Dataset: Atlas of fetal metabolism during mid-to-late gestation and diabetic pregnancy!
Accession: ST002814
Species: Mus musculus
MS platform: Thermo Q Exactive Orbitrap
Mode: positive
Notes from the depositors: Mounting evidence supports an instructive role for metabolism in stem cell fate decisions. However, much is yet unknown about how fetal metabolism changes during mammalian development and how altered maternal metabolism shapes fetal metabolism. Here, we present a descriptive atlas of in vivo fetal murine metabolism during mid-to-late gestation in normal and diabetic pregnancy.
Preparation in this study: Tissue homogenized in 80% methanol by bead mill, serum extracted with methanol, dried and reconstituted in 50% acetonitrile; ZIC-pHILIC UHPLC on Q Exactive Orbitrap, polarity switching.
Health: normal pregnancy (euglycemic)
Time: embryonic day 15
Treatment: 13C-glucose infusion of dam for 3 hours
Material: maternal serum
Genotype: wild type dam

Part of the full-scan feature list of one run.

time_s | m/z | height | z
415 | 367.1632 | 1.0e5 | -
415 | 178.0581 | 8.9e4 | -
415 | 407.0947 | 8.7e4 | -
415 | 263.0733 | 7.2e4 | -
415 | 227.0630 | 6.6e4 | -
415 | 493.2003 | 6.0e4 | -
415 | 225.0669 | 3.9e4 | -
415 | 169.1218 | 3.0e4 | -
418 | 494.1963 | 2.6e5 | -
418 | 306.0604 | 2.3e5 | -
418 | 133.0730 | 2.0e5 | -
418 | 487.1798 | 1.8e5 | -
418 | 294.1171 | 1.3e5 | -
418 | 383.0851 | 1.1e5 | -
418 | 219.1331 | 1.1e5 | -
418 | 82.0524 | 1.0e5 | -
418 | 281.0288 | 8.3e4 | -
418 | 250.0984 | 8.0e4 | -
418 | 290.1336 | 7.4e4 | -
418 | 394.1101 | 5.9e4 | -
418 | 112.0870 | 5.7e4 | -
418 | 491.1863 | 5.6e4 | -
418 | 602.1872 | 5.6e4 | -
418 | 222.0572 | 5.5e4 | -
421 | 92.0614 | 3.2e5 | -
421 | 397.1201 | 2.6e5 | -
421 | 343.1519 | 2.3e5 | -
421 | 389.1344 | 2.1e5 | -
421 | 206.0621 | 2.0e5 | -
421 | 307.0250 | 1.9e5 | -
421 | 390.1038 | 1.9e5 | -
421 | 386.1445 | 1.7e5 | -
421 | 156.1019 | 1.4e5 | -
421 | 407.0740 | 1.3e5 | -
421 | 306.1473 | 1.1e5 | -
421 | 208.0687 | 1.0e5 | -
421 | 225.0458 | 8.6e4 | -
421 | 392.1646 | 8.6e4 | -
421 | 90.0445 | 8.4e4 | -
421 | 304.1490 | 6.6e4 | -
421 | 405.0669 | 6.4e4 | -
421 | 306.0288 | 5.4e4 | -
421 | 207.0653 | 5.3e4 | -
421 | 312.1280 | 4.4e4 | -
421 | 221.0237 | 3.6e4 | -
424 | 308.0898 | 2.0e5 | -
424 | 86.0604 | 1.8e5 | -
424 | 156.0504 | 1.4e5 | -
424 | 90.0323 | 1.3e5 | -
424 | 306.0466 | 1.3e5 | -
424 | 114.0549 | 1.2e5 | -
424 | 90.0635 | 9.0e4 | -
424 | 287.0886 | 8.2e4 | -
424 | 163.9772 | 6.4e4 | -
427 | 273.1272 | 2.5e5 | -
427 | 132.0510 | 2.5e5 | -
427 | 276.1372 | 2.1e5 | -
427 | 458.1651 | 2.1e5 | -
427 | 90.0645 | 1.6e5 | -
427 | 314.1450 | 9.7e4 | -
427 | 273.0171 | 9.0e4 | -
427 | 156.0482 | 8.7e4 | -
427 | 461.1752 | 8.0e4 | -
427 | 233.1124 | 6.1e4 | -
427 | 301.1414 | 4.9e4 | -
430 | 186.1058 | 3.1e5 | -
430 | 398.0315 | 2.7e5 | -
430 | 312.1378 | 2.4e5 | -
430 | 84.0443 | 2.3e5 | -
430 | 495.1071 | 1.9e5 | -
430 | 648.0597 | 1.1e5 | -
430 | 464.1854 | 7.7e4 | -
430 | 87.0789 | 7.5e4 | -
430 | 340.0824 | 7.4e4 | -
433 | 590.1106 | 2.8e5 | -
433 | 376.0494 | 2.6e5 | -
433 | 715.1252 | 2.1e5 | -
433 | 501.0636 | 1.9e5 | -
433 | 126.0062 | 1.4e5 | -
433 | 468.1065 | 1.3e5 | -
433 | 126.0591 | 1.2e5 | -
433 | 126.0379 | 1.1e5 | -
433 | 164.0911 | 6.2e4 | -
433 | 789.4646 | 6.2e4 | -
436 | 147.0989 | 3.2e5 | -
436 | 147.0666 | 3.1e5 | -
436 | 149.1301 | 2.8e5 | -
436 | 147.0627 | 2.0e5 | -
436 | 133.0958 | 1.4e5 | -
436 | 217.1287 | 1.4e5 | -
436 | 72.0556 | 9.3e4 | -
436 | 127.0210 | 8.0e4 | -
436 | 131.0930 | 6.7e4 | -
439 | 130.0652 | 3.2e5 | -
439 | 225.1223 | 2.3e5 | -
439 | 189.1226 | 2.2e5 | -
439 | 263.1225 | 1.7e5 | -
439 | 85.0480 | 1.4e5 | -
439 | 125.9843 | 1.3e5 | -
439 | 86.0513 | 1.2e5 | -
